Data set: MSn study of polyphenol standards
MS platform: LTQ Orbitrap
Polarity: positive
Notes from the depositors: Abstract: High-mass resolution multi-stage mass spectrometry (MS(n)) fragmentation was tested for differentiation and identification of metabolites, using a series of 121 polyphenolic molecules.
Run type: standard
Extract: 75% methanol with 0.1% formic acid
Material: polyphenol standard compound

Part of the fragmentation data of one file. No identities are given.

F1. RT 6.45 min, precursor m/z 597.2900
578.737=100.0, 578.852=77.3,
564.835=71.6, 579.736=39.9,
550.843=36.4, 532.824=32.9,
579.850=25.7, 565.835=21.0,
550.886=18.6, 198.919=17.9,
339.057=14.2, 461.185=14.2,
526.417=13.7, 448.084=13.3,
537.305=13.1, 467.259=12.9,
409.218=12.6, 526.365=12.5,
534.390=11.7, 546.824=11.1,
448.397=10.8, 448.160=10.6

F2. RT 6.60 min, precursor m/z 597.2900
578.737=100.0, 578.852=68.6,
564.835=65.8, 579.737=36.9,
550.842=33.0, 532.827=28.0,
565.833=23.5, 579.852=22.8,
447.881=18.4, 550.884=17.7,
461.186=17.6, 537.305=14.4,
546.827=14.3, 447.446=13.8,
447.655=12.6, 534.380=12.2,
447.348=11.7, 537.332=11.4,
461.483=11.1, 447.533=10.8,
467.259=10.4, 447.387=10.3

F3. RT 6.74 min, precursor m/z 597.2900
578.737=100.0, 578.852=69.6,
564.835=68.6, 550.844=30.6,
579.734=29.6, 579.853=26.5,
526.416=22.8, 565.837=21.6,
532.826=21.4, 461.188=16.9,
550.886=15.3, 550.806=14.9,
249.261=13.7, 249.240=13.4,
467.258=11.2, 448.211=11.0,
447.774=10.3, 198.919=9.4,
448.132=9.2, 447.829=9.1,
537.309=9.0, 537.340=8.7

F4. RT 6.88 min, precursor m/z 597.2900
578.737=100.0, 564.836=65.6,
578.852=60.2, 579.736=35.9,
550.843=30.8, 579.850=24.7,
532.826=23.9, 565.835=21.9,
526.476=20.0, 550.886=18.0,
461.188=16.0, 447.788=14.9,
526.400=14.7, 447.431=14.5,
467.263=13.8, 546.823=12.1,
447.536=11.2, 537.336=11.0,
447.469=10.9, 447.385=10.6,
314.900=10.3, 526.349=10.2

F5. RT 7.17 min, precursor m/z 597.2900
578.737=100.0, 578.851=70.2,
564.834=66.8, 579.736=34.0,
550.843=33.2, 565.834=25.9,
461.186=24.5, 579.852=23.4,
532.827=21.6, 198.921=21.6,
550.886=21.1, 526.364=16.1,
526.435=15.6, 526.409=14.4,
447.897=13.9, 537.306=13.1,
537.335=13.1, 534.386=12.9,
447.732=12.8, 467.261=12.4,
546.825=11.1, 461.516=10.3

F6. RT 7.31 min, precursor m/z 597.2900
578.737=100.0, 578.852=71.5,
564.835=61.1, 579.737=32.1,
579.851=26.8, 550.841=26.4,
532.827=25.3, 565.836=24.4,
461.187=21.1, 550.884=18.2,
526.463=15.5, 526.425=15.1,
448.121=13.4, 198.921=12.3,
447.738=12.0, 381.189=12.0,
351.177=11.1, 339.054=11.0,
537.333=10.9, 249.249=10.8,
546.827=10.6, 553.062=10.1

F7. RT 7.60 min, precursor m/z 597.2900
578.737=100.0, 578.853=71.8,
564.836=70.6, 526.411=38.5,
579.736=36.2, 550.842=33.0,
579.849=27.3, 532.827=25.0,
565.836=22.8, 550.886=21.0,
461.188=18.4, 447.928=16.9,
467.260=16.4, 447.976=15.4,
537.301=12.9, 537.336=12.7,
295.151=11.6, 448.047=11.4,
447.799=11.1, 381.186=10.6,
409.220=10.5, 447.753=10.0

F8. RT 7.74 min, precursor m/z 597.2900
578.737=100.0, 564.836=68.5,
578.851=61.1, 579.735=34.7,
579.852=27.1, 526.427=26.0,
565.836=24.3, 550.842=24.1,
461.188=21.8, 532.826=18.7,
550.885=16.7, 448.027=16.1,
448.076=16.1, 461.519=15.8,
526.368=15.4, 467.263=14.7,
448.167=14.3, 448.444=13.3,
526.515=12.1, 537.307=11.0,
412.499=9.7, 447.838=9.1

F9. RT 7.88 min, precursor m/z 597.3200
578.737=100.0, 578.852=79.6,
564.835=75.1, 579.736=34.4,
532.826=32.8, 550.842=32.1,
526.365=23.6, 579.852=23.1,
565.832=20.0, 461.187=18.5,
550.884=16.9, 534.398=16.7,
526.399=15.0, 537.308=14.8,
448.123=14.6, 467.262=13.2,
550.807=13.1, 526.461=13.0,
447.939=12.4, 448.307=11.5,
249.249=10.9, 461.486=9.7

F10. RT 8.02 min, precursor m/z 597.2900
578.736=100.0, 564.836=69.8,
578.853=64.0, 550.843=32.7,
579.736=30.9, 532.826=28.2,
579.850=27.3, 565.837=23.9,
461.186=20.6, 448.147=14.9,
467.263=14.8, 550.888=14.5,
448.342=14.2, 461.508=13.0,
447.949=12.5, 448.305=12.3,
448.192=12.1, 526.320=10.5,
526.398=9.9, 526.502=9.9,
339.065=9.6, 537.337=9.4

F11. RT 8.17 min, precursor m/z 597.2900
578.737=100.0, 564.836=79.6,
578.852=71.3, 526.413=52.6,
579.736=37.3, 550.843=34.9,
579.852=29.3, 532.826=24.2,
565.834=22.8, 198.921=20.1,
448.498=17.3, 550.887=17.3,
526.373=15.9, 467.258=15.6,
461.188=15.4, 448.732=14.0,
537.308=12.8, 546.827=12.8,
448.206=12.3, 448.288=11.5,
249.276=11.3, 448.131=10.0

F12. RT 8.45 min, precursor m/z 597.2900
578.737=100.0, 578.852=75.2,
564.835=71.5, 550.844=33.0,
579.735=32.1, 526.424=27.6,
461.186=24.3, 579.850=24.0,
565.835=23.4, 532.826=22.7,
448.294=21.2, 249.265=19.5,
550.887=18.4, 467.262=15.2,
198.922=14.9, 537.311=13.9,
550.806=13.4, 448.190=12.9,
339.072=12.3, 351.176=11.5,
526.467=11.4, 448.398=11.2
